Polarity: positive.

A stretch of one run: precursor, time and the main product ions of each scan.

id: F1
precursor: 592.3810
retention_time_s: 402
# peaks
89.058 : 7.7
133.086 : 9.8
177.111 : 6.3
589.428 : 96.7
589.892 : 11.7
590.430 : 31.6
592.381 : 100.0

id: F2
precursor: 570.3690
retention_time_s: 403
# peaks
85.098 : 2.2
89.058 : 13.9
133.085 : 9.7
177.113 : 8.2
221.136 : 3.3
254.146 : 2.0
271.264 : 2.5
279.208 : 2.9
283.176 : 3.4
315.289 : 2.8
323.205 : 1.8
323.234 : 2.0
323.739 : 1.7
371.232 : 1.8
553.426 : 3.4
559.873 : 3.3
560.385 : 2.0
567.357 : 7.4
567.447 : 3.1
567.866 : 7.2
568.372 : 6.3
570.366 : 100.0

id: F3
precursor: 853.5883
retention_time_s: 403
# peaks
89.056 : 1.1
106.079 : 0.6
133.086 : 0.6
135.117 : 0.6
165.103 : 0.6
184.070 : 1.1
243.158 : 0.7
245.131 : 0.7
249.039 : 1.3
341.307 : 0.9
353.168 : 0.7
817.431 : 0.8
840.474 : 0.6
849.506 : 0.7
849.625 : 1.7
849.701 : 0.6
849.980 : 0.8
850.492 : 1.4
850.586 : 0.7
850.632 : 1.3
851.561 : 1.1
853.589 : 100.0

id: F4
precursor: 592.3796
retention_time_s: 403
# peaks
89.059 : 6.9
133.086 : 6.2
177.111 : 8.2
589.428 : 97.4
589.898 : 13.4
590.430 : 40.3
592.380 : 100.0

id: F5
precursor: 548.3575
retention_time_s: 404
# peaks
85.099 : 3.8
89.058 : 9.3
133.085 : 11.1
155.097 : 3.4
177.113 : 7.4
545.347 : 12.2
545.403 : 77.9
545.849 : 6.0
546.406 : 39.5
548.354 : 100.0

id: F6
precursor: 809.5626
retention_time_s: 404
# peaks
89.058 : 1.0
184.073 : 13.8
257.247 : 0.6
805.037 : 0.6
805.450 : 0.6
805.544 : 0.7
805.609 : 2.8
805.987 : 0.9
806.621 : 1.6
807.488 : 0.9
807.543 : 0.8
809.560 : 100.0

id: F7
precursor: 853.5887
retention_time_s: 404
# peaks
89.057 : 2.2
133.093 : 1.2
215.127 : 0.7
302.280 : 0.7
307.264 : 1.4
311.025 : 0.8
431.110 : 0.8
431.252 : 1.0
545.330 : 0.9
799.466 : 0.9
813.499 : 0.7
848.460 : 0.7
849.540 : 1.2
849.639 : 2.6
849.959 : 0.7
850.037 : 0.8
850.521 : 1.7
850.628 : 1.1
851.497 : 0.9
851.527 : 0.9
851.583 : 0.8
853.588 : 100.0

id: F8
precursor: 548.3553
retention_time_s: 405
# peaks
85.101 : 2.7
89.058 : 13.5
133.085 : 11.1
155.095 : 2.0
177.111 : 7.4
183.211 : 2.4
199.124 : 2.2
221.139 : 2.8
315.288 : 2.1
446.262 : 2.3
537.361 : 3.1
537.864 : 6.2
545.343 : 9.0
545.401 : 49.9
545.863 : 5.6
546.405 : 24.4
548.353 : 100.0

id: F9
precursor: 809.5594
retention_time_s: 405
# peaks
89.056 : 1.3
117.089 : 0.6
177.113 : 0.6
184.075 : 14.6
215.125 : 1.1
251.041 : 0.6
805.517 : 0.9
805.607 : 2.1
806.051 : 0.7
806.580 : 0.9
806.973 : 0.8
807.464 : 1.1
807.527 : 0.7
807.607 : 0.6
809.561 : 100.0

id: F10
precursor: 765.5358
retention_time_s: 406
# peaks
89.060 : 1.2
133.086 : 0.5
177.109 : 0.6
184.071 : 0.6
247.017 : 0.6
490.304 : 0.5
748.941 : 0.5
761.584 : 1.0
762.515 : 0.7
762.569 : 1.2
762.654 : 0.6
762.981 : 0.6
763.372 : 0.7
763.437 : 1.3
763.489 : 1.1
763.528 : 0.9
765.534 : 100.0

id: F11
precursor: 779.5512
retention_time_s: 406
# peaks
89.059 : 0.8
133.088 : 0.8
184.073 : 0.6
191.111 : 0.6
215.128 : 0.7
237.169 : 0.6
317.181 : 0.9
469.314 : 0.7
551.287 : 0.7
735.957 : 0.7
775.490 : 3.1
775.595 : 2.2
775.995 : 5.4
776.374 : 0.6
776.438 : 0.7
776.502 : 5.3
776.597 : 2.5
776.990 : 1.3
777.505 : 1.5
777.588 : 1.0
777.993 : 0.8
779.549 : 100.0

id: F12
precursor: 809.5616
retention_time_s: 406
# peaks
83.086 : 0.6
86.098 : 0.7
124.998 : 0.9
177.115 : 0.7
184.074 : 12.5
185.079 : 1.0
189.122 : 0.6
199.128 : 0.5
214.226 : 0.9
215.123 : 0.7
336.979 : 0.6
436.322 : 0.5
467.306 : 0.6
553.744 : 0.5
659.378 : 0.5
799.453 : 0.5
805.488 : 0.9
805.603 : 3.3
806.601 : 0.7
807.516 : 1.6
807.989 : 0.5
809.562 : 100.0

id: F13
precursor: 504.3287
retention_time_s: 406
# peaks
89.058 : 10.2
113.132 : 2.5
133.086 : 13.5
144.075 : 2.1
155.097 : 2.2
177.113 : 7.2
210.118 : 2.1
217.124 : 2.1
221.140 : 2.9
333.191 : 2.3
493.335 : 3.5
501.375 : 50.2
501.818 : 8.2
502.379 : 30.6
502.822 : 2.3
504.327 : 100.0

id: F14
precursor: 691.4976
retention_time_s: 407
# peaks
89.058 : 1.4
99.116 : 0.8
129.090 : 1.3
133.085 : 1.5
138.031 : 0.8
199.134 : 1.4
257.247 : 0.8
293.075 : 1.2
307.077 : 0.8
333.155 : 1.2
503.377 : 0.9
542.315 : 1.4
563.324 : 0.9
598.848 : 1.1
666.272 : 0.9
687.454 : 2.0
687.943 : 16.4
688.447 : 11.9
688.944 : 3.5
689.440 : 3.1
689.489 : 1.4
691.497 : 100.0

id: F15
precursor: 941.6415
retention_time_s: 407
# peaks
481.367 : 1.4
482.357 : 0.5
937.688 : 5.5
938.694 : 2.8
939.576 : 0.6
939.631 : 0.9
939.701 : 0.9
941.642 : 100.0

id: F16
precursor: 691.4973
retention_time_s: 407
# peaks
89.057 : 1.9
113.131 : 0.7
125.097 : 0.7
133.085 : 2.7
177.113 : 0.9
235.148 : 0.8
364.786 : 0.7
542.300 : 0.8
571.326 : 0.7
629.278 : 0.7
681.398 : 0.7
687.437 : 1.7
687.943 : 16.6
688.442 : 11.4
688.944 : 4.6
689.137 : 0.7
689.443 : 2.8
689.479 : 2.0
691.497 : 100.0

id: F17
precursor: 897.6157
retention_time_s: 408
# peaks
893.660 : 4.3
894.578 : 0.9
894.667 : 2.9
895.544 : 0.7
895.605 : 0.9
895.661 : 0.5
897.615 : 100.0

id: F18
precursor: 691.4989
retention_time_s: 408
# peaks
113.131 : 0.8
125.097 : 0.7
133.087 : 2.0
169.100 : 0.8
177.113 : 1.8
205.014 : 0.7
249.040 : 0.7
270.312 : 1.0
283.261 : 1.1
481.217 : 0.7
625.239 : 0.7
629.279 : 0.9
647.306 : 0.7
687.442 : 2.8
687.945 : 14.0
688.445 : 7.3
688.545 : 0.9
688.596 : 0.7
688.945 : 3.3
689.440 : 2.3
689.908 : 0.9
691.498 : 100.0

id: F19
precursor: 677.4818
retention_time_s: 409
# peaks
89.059 : 1.9
129.091 : 0.6
133.089 : 1.1
177.110 : 0.8
184.073 : 1.0
264.199 : 0.8
315.291 : 0.5
651.407 : 0.9
658.382 : 0.6
659.388 : 0.9
674.426 : 0.9
674.533 : 0.8
675.379 : 0.8
675.456 : 1.0
677.481 : 100.0

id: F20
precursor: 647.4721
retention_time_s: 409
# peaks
89.060 : 2.1
133.085 : 3.4
147.036 : 1.0
283.264 : 2.3
627.364 : 1.0
643.407 : 2.5
643.914 : 22.7
643.998 : 1.0
644.419 : 15.4
644.521 : 1.0
644.921 : 4.8
645.407 : 1.9
647.471 : 100.0

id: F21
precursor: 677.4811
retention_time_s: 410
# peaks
87.042 : 0.8
89.046 : 0.7
89.060 : 0.6
133.084 : 0.9
166.093 : 0.7
177.112 : 0.8
184.070 : 1.2
215.130 : 0.6
283.264 : 0.6
309.282 : 0.9
441.315 : 0.6
651.399 : 0.9
657.362 : 0.8
659.379 : 0.7
659.881 : 0.7
660.384 : 0.7
673.925 : 1.2
674.441 : 0.9
674.546 : 0.8
675.419 : 1.4
675.464 : 0.9
677.481 : 100.0

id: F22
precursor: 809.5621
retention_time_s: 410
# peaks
125.003 : 0.5
133.084 : 0.5
184.075 : 8.1
805.529 : 1.1
805.606 : 1.7
806.534 : 1.3
806.605 : 0.7
807.549 : 1.0
807.600 : 0.5
809.561 : 100.0

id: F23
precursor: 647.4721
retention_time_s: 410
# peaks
89.059 : 4.4
133.087 : 1.8
177.113 : 2.4
249.045 : 1.2
283.270 : 1.4
622.367 : 1.2
643.407 : 1.7
643.914 : 28.1
644.420 : 14.4
644.524 : 2.6
644.909 : 5.5
645.418 : 2.3
645.458 : 3.1
647.470 : 100.0

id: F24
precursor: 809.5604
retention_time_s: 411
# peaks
184.074 : 6.1
805.503 : 0.7
805.612 : 2.5
806.608 : 1.6
807.483 : 0.5
807.518 : 0.6
809.561 : 100.0

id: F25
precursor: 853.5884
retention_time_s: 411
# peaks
89.061 : 0.5
133.082 : 0.6
615.862 : 0.5
849.539 : 0.6
849.628 : 1.6
850.641 : 1.2
851.477 : 0.6
851.516 : 0.6
851.565 : 0.9
853.588 : 100.0

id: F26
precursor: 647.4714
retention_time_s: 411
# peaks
85.097 : 1.5
89.059 : 2.4
95.084 : 0.7
133.085 : 1.9
166.090 : 0.9
177.118 : 0.8
184.089 : 0.7
205.016 : 1.3
249.040 : 1.0
251.084 : 0.7
283.264 : 1.9
497.201 : 0.7
622.854 : 0.7
629.375 : 0.8
643.415 : 1.3
643.915 : 15.0
644.414 : 8.0
644.911 : 2.9
644.985 : 0.7
645.419 : 1.7
645.454 : 2.1
647.470 : 100.0

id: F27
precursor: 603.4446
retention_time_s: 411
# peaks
89.059 : 3.6
133.085 : 2.5
138.030 : 0.8
146.093 : 0.8
160.044 : 1.2
177.113 : 1.4
205.017 : 0.8
207.050 : 0.8
227.235 : 0.9
283.267 : 1.5
381.120 : 0.9
413.277 : 0.9
425.145 : 0.8
445.368 : 1.4
576.325 : 0.8
595.386 : 1.1
599.386 : 1.1
599.889 : 18.2
600.389 : 12.9
600.890 : 5.6
601.425 : 3.3
603.444 : 100.0

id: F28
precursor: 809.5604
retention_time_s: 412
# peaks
89.057 : 0.6
184.074 : 8.4
805.516 : 1.1
805.607 : 1.9
806.612 : 0.9
807.447 : 0.6
809.560 : 100.0

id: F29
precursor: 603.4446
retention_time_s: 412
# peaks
89.058 : 3.3
133.084 : 2.5
205.016 : 1.1
283.265 : 3.2
284.259 : 1.0
337.090 : 1.0
578.334 : 1.1
599.384 : 1.3
599.888 : 20.4
600.390 : 14.0
600.895 : 7.1
601.409 : 1.5
603.443 : 100.0

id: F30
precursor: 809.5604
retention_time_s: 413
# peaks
89.056 : 0.5
124.998 : 0.5
184.073 : 5.6
805.526 : 1.0
805.604 : 2.8
806.612 : 0.7
807.447 : 0.7
807.546 : 0.7
809.560 : 100.0

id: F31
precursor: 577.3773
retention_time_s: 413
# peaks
85.099 : 4.3
89.058 : 12.0
103.075 : 2.0
117.089 : 2.9
133.084 : 9.2
160.046 : 2.2
177.111 : 8.3
199.131 : 2.4
227.235 : 2.3
271.265 : 3.9
283.264 : 1.8
309.276 : 2.6
315.293 : 2.8
323.226 : 2.5
395.368 : 2.3
574.380 : 4.7
574.868 : 5.8
574.900 : 5.0
575.353 : 11.7
575.389 : 10.8
575.852 : 4.3
577.374 : 100.0

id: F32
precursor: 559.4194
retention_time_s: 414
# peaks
89.058 : 6.1
133.086 : 3.8
138.032 : 1.0
146.039 : 1.0
147.038 : 1.0
160.046 : 2.6
177.120 : 1.4
178.114 : 1.1
205.011 : 1.4
210.115 : 1.3
249.046 : 1.7
283.264 : 5.6
284.272 : 1.1
333.189 : 1.2
409.220 : 1.1
534.315 : 1.2
542.308 : 1.4
555.861 : 5.5
556.367 : 13.6
556.870 : 5.0
557.394 : 2.6
559.417 : 100.0

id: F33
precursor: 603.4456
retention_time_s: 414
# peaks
85.099 : 0.8
89.058 : 2.8
133.086 : 2.4
177.112 : 2.1
204.072 : 1.0
205.018 : 0.7
249.045 : 1.2
255.084 : 0.8
283.264 : 6.1
595.403 : 1.8
595.894 : 0.9
599.891 : 16.2
600.390 : 11.3
600.894 : 3.3
601.386 : 1.5
601.431 : 2.7
603.444 : 100.0

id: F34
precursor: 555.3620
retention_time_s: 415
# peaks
85.099 : 3.4
89.059 : 9.6
113.133 : 1.8
131.106 : 1.7
133.087 : 8.8
141.164 : 1.6
177.109 : 3.3
188.103 : 1.7
189.047 : 1.9
221.138 : 3.2
271.262 : 2.8
309.279 : 2.1
315.285 : 2.0
537.433 : 3.8
544.363 : 2.6
544.873 : 1.7
552.358 : 7.0
552.880 : 6.6
553.285 : 1.9
553.337 : 10.9
553.845 : 2.8
555.362 : 100.0

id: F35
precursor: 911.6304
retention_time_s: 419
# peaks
907.597 : 6.3
907.676 : 3.2
908.599 : 3.9
908.682 : 1.7
909.602 : 1.7
911.630 : 100.0

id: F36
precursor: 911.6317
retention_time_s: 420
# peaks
133.082 : 0.9
907.600 : 5.9
907.676 : 2.6
908.536 : 0.8
908.604 : 6.1
909.524 : 0.8
909.604 : 2.0
909.689 : 1.2
911.631 : 100.0

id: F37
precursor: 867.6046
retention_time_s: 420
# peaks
133.085 : 0.5
863.576 : 3.1
863.657 : 3.0
864.576 : 3.1
864.660 : 1.7
865.583 : 1.3
865.638 : 0.6
867.603 : 100.0

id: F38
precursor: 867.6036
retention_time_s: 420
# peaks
89.059 : 0.8
177.115 : 0.7
863.571 : 4.4
863.657 : 1.9
864.021 : 0.6
864.449 : 0.5
864.575 : 3.6
864.656 : 1.6
865.575 : 1.8
867.604 : 100.0

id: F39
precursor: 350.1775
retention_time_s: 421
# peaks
151.020 : 15.3
178.980 : 5.7
197.023 : 6.5
215.036 : 11.6
219.079 : 6.5
307.136 : 13.5
309.150 : 25.4
310.160 : 8.0
325.154 : 5.4
327.162 : 100.0
328.165 : 19.7
350.173 : 4.9

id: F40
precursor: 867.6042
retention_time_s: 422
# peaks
133.084 : 0.7
863.575 : 3.9
863.656 : 2.4
864.573 : 3.6
864.645 : 1.3
865.573 : 2.1
865.656 : 0.6
867.604 : 100.0

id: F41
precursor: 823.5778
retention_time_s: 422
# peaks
184.074 : 1.3
819.548 : 3.6
819.618 : 1.6
820.487 : 0.5
820.553 : 2.5
820.622 : 0.9
820.673 : 0.5
821.554 : 1.3
823.577 : 100.0

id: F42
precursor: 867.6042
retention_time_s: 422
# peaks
85.101 : 0.5
89.058 : 0.8
133.084 : 0.6
177.111 : 0.6
863.570 : 5.6
863.649 : 3.1
864.572 : 5.6
864.658 : 1.3
865.506 : 0.9
865.575 : 2.0
865.657 : 0.5
867.603 : 100.0

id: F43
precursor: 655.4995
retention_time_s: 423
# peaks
87.043 : 10.1
89.058 : 59.4
117.090 : 14.7
133.085 : 65.9
177.111 : 34.2
184.073 : 21.8
221.135 : 23.1
241.252 : 13.7
285.279 : 23.6
286.280 : 8.9
309.276 : 13.9
327.200 : 9.3
329.307 : 20.0
353.221 : 9.4
397.245 : 8.7
415.255 : 12.0
459.282 : 15.1
621.360 : 8.5
635.360 : 13.7
652.426 : 12.7
653.388 : 8.1
655.499 : 100.0

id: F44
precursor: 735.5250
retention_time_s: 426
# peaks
184.073 : 0.5
731.497 : 1.8
732.496 : 2.0
733.447 : 1.3
733.505 : 1.8
735.524 : 100.0

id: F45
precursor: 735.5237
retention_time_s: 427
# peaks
731.495 : 1.6
731.563 : 0.5
732.430 : 0.6
732.492 : 2.3
733.452 : 0.8
733.498 : 1.6
735.523 : 100.0

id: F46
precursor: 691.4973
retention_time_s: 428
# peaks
89.059 : 0.6
184.073 : 0.7
335.168 : 0.7
337.175 : 0.6
411.218 : 1.4
687.461 : 0.6
688.468 : 1.8
688.539 : 0.8
689.471 : 1.8
691.497 : 100.0

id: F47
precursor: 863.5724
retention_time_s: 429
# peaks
85.099 : 0.8
89.058 : 0.9
133.087 : 1.2
177.109 : 0.6
178.116 : 1.2
183.207 : 0.5
184.074 : 0.5
199.098 : 0.5
205.157 : 0.6
249.034 : 0.8
285.283 : 0.8
309.277 : 1.1
366.134 : 0.6
581.324 : 0.8
842.602 : 0.7
859.528 : 0.6
859.631 : 0.8
860.552 : 1.0
860.617 : 0.8
861.562 : 0.8
862.053 : 0.9
863.572 : 100.0

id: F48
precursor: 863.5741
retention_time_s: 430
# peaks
83.084 : 0.8
85.100 : 0.7
87.042 : 1.0
89.057 : 1.7
97.101 : 0.9
133.087 : 1.8
177.112 : 0.8
184.075 : 1.1
249.041 : 0.9
271.271 : 0.8
309.280 : 1.5
310.280 : 0.8
315.291 : 0.8
445.264 : 0.7
581.305 : 0.8
859.546 : 0.7
859.621 : 0.9
860.513 : 0.9
860.626 : 1.7
861.502 : 0.8
861.679 : 0.7
863.574 : 100.0

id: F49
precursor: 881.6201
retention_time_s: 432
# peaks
97.062 : 0.6
177.113 : 0.8
184.073 : 0.5
215.128 : 0.5
293.061 : 0.6
309.281 : 2.3
310.289 : 0.6
849.479 : 0.6
877.551 : 1.5
877.666 : 1.4
878.536 : 1.7
878.649 : 1.2
879.540 : 1.6
879.597 : 1.2
881.619 : 100.0

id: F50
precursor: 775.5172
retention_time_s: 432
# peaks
85.099 : 1.2
87.043 : 1.2
89.058 : 4.1
119.084 : 1.2
127.146 : 1.0
133.084 : 1.3
177.112 : 1.4
249.049 : 1.4
258.252 : 1.1
301.268 : 1.4
309.277 : 1.8
310.285 : 1.0
311.301 : 1.1
455.276 : 0.9
493.259 : 1.2
757.573 : 1.7
771.474 : 1.6
772.007 : 1.1
772.472 : 2.8
772.961 : 1.2
773.472 : 2.1
775.519 : 100.0

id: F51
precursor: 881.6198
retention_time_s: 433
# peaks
89.059 : 1.3
133.087 : 0.7
149.131 : 0.5
309.282 : 1.6
553.303 : 0.6
820.536 : 0.5
851.471 : 0.6
862.922 : 0.5
877.494 : 0.9
877.552 : 1.3
877.663 : 1.5
878.512 : 1.1
878.576 : 1.3
878.675 : 0.9
879.502 : 1.1
879.597 : 1.3
879.689 : 0.5
881.620 : 100.0

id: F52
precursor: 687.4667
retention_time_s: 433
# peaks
87.079 : 2.2
89.058 : 4.2
99.114 : 1.7
103.077 : 1.7
127.146 : 2.2
133.084 : 1.9
184.065 : 2.2
205.013 : 1.9
211.129 : 1.7
271.265 : 1.9
283.263 : 5.2
285.288 : 1.7
309.281 : 2.5
329.305 : 2.2
666.397 : 2.4
669.508 : 3.8
683.959 : 1.9
684.421 : 5.4
684.919 : 4.0
685.403 : 5.6
685.928 : 1.7
687.465 : 100.0

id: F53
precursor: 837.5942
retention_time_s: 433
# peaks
149.130 : 0.6
163.109 : 0.8
177.022 : 0.6
184.071 : 1.8
309.279 : 1.5
325.274 : 0.5
612.876 : 0.5
767.536 : 0.5
776.519 : 0.6
797.443 : 0.7
807.438 : 0.6
833.524 : 3.5
833.638 : 1.5
834.031 : 0.5
834.469 : 0.9
834.558 : 2.0
834.634 : 1.0
835.007 : 1.3
835.470 : 0.6
835.530 : 2.1
835.665 : 0.6
837.593 : 100.0

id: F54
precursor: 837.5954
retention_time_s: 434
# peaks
125.001 : 0.6
184.071 : 2.3
309.281 : 0.9
528.245 : 0.5
833.500 : 1.0
833.641 : 2.1
833.964 : 0.7
834.030 : 0.8
834.535 : 1.8
834.643 : 1.0
835.488 : 1.1
835.522 : 1.5
835.566 : 1.9
835.657 : 0.6
837.594 : 100.0

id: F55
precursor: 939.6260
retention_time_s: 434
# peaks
133.084 : 1.5
143.106 : 0.9
177.112 : 1.6
283.267 : 5.4
284.269 : 3.9
310.281 : 1.2
481.358 : 0.9
539.282 : 1.0
675.390 : 0.9
683.381 : 0.9
899.531 : 1.1
900.546 : 0.9
918.503 : 1.3
935.529 : 1.0
935.608 : 2.1
936.609 : 2.4
936.694 : 1.2
937.534 : 1.0
937.600 : 1.1
937.674 : 0.9
938.068 : 1.3
939.628 : 100.0

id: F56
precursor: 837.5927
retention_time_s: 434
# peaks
81.068 : 0.6
89.059 : 0.5
99.113 : 0.5
100.118 : 0.5
184.075 : 1.2
283.263 : 1.1
309.284 : 1.2
317.067 : 0.5
459.386 : 0.5
822.534 : 0.5
833.453 : 0.5
833.500 : 0.7
833.544 : 0.9
833.642 : 1.5
834.454 : 0.6
834.522 : 1.7
834.647 : 0.7
835.526 : 1.3
837.593 : 100.0

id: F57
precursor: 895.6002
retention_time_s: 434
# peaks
188.111 : 0.5
235.094 : 0.5
283.262 : 4.5
284.271 : 1.7
309.278 : 0.9
464.260 : 0.6
639.355 : 0.7
875.633 : 0.6
891.512 : 0.8
891.656 : 2.2
892.572 : 4.3
892.638 : 1.6
892.726 : 0.6
893.061 : 1.6
893.539 : 2.3
893.579 : 2.2
894.069 : 0.9
895.601 : 100.0

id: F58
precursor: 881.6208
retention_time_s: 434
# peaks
133.085 : 0.9
205.014 : 0.5
255.233 : 0.6
293.064 : 0.5
675.375 : 0.6
877.551 : 1.1
877.591 : 0.8
877.668 : 2.2
878.487 : 1.1
878.558 : 1.1
878.662 : 2.1
879.475 : 0.6
879.544 : 1.4
879.586 : 1.3
879.668 : 0.7
879.871 : 0.6
881.619 : 100.0

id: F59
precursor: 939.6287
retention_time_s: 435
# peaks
184.071 : 2.9
263.060 : 2.0
267.187 : 1.9
283.261 : 7.2
284.263 : 2.8
285.266 : 2.5
309.283 : 2.8
335.215 : 2.3
425.339 : 2.1
435.310 : 2.7
672.328 : 3.0
760.356 : 2.1
899.542 : 4.2
935.590 : 4.1
935.702 : 3.3
935.871 : 2.1
936.600 : 6.0
936.892 : 2.1
937.576 : 4.0
937.626 : 3.5
937.671 : 2.8
939.630 : 100.0

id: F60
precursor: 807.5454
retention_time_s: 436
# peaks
133.085 : 0.9
184.072 : 4.5
283.266 : 2.2
284.266 : 1.6
309.276 : 0.8
551.312 : 0.9
803.594 : 1.5
804.514 : 1.7
804.600 : 0.9
805.014 : 2.2
805.534 : 1.5
806.007 : 0.9
807.545 : 100.0

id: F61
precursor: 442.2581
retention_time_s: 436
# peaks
83.084 : 12.0
89.058 : 6.6
97.103 : 6.3
121.100 : 6.5
133.085 : 7.7
136.119 : 6.8
159.112 : 6.3
182.053 : 7.8
204.072 : 6.2
217.195 : 6.9
237.167 : 6.5
239.238 : 10.9
249.044 : 24.0
283.263 : 24.5
284.263 : 6.2
293.066 : 7.1
297.253 : 8.6
425.141 : 6.5
427.357 : 11.5
439.838 : 6.9
440.266 : 6.9
442.258 : 100.0

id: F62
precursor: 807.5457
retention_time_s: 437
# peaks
133.085 : 0.6
184.074 : 2.0
283.264 : 1.2
284.267 : 1.3
551.301 : 0.9
803.600 : 1.5
804.516 : 3.0
804.614 : 1.3
805.018 : 3.0
805.524 : 1.5
805.596 : 0.6
806.028 : 0.6
807.545 : 100.0

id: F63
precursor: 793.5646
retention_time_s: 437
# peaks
89.057 : 0.5
133.087 : 0.5
184.070 : 0.7
309.279 : 1.8
311.291 : 0.5
789.444 : 1.0
789.510 : 1.6
789.621 : 1.1
790.450 : 0.8
790.611 : 0.8
790.981 : 0.9
791.448 : 0.7
791.507 : 1.0
791.555 : 1.5
791.619 : 0.6
791.783 : 0.7
793.566 : 100.0
